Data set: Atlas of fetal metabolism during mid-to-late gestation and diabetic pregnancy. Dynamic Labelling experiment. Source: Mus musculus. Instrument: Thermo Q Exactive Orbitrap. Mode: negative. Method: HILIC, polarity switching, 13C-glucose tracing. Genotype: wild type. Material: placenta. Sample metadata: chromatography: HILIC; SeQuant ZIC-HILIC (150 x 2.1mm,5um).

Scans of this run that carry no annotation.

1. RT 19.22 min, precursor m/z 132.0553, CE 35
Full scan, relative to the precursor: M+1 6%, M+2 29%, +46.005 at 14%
115.9192(100),
106.0396(69),
91.0285(63),
65.0131(50),
115.0023(48),
92.0240(41),
92.0318(23)

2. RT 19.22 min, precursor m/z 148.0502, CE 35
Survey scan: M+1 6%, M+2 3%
106.0396(100),
107.0234(38),
69.0938(37),
72.0403(28)

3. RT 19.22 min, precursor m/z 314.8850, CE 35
314.8844(100),
296.8741(99),
274.8918(13),
296.8404(7),
100.0948(4),
223.8246(4),
61.0472(4)

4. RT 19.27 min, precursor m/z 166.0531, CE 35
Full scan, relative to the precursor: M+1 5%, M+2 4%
166.0530(100),
79.9559(37),
80.9637(3)

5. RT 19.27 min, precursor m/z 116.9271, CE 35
116.9271(100),
99.9244(23),
73.0282(2),
90.0084(1)

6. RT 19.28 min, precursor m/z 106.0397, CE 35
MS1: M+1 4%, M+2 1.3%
106.0397(100),
65.0131(15),
64.0179(10),
79.0289(1),
51.0199(1),
77.8797(1)

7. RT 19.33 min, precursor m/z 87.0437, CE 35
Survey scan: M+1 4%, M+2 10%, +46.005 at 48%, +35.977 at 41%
87.0437(100),
58.5338(6)

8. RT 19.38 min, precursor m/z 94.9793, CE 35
76.9686(100),
94.9793(57),
58.9705(4)

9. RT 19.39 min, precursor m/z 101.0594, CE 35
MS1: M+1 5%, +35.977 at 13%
101.0594(100),
56.9944(6),
60.9916(4),
71.9358(1),
80.0626(1)

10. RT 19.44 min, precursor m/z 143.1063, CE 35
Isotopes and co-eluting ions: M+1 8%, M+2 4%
143.1063(100),
99.0440(13),
58.0325(4),
125.0585(4)

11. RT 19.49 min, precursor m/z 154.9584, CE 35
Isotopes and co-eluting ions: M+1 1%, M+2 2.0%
154.9583(100),
136.9475(2),
76.9686(1),
80.9639(1),
78.9797(1),
94.9912(1),
86.9158(1)

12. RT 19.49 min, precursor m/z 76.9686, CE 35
76.9686(100),
58.9705(4),
59.9839(2),
59.9659(1)
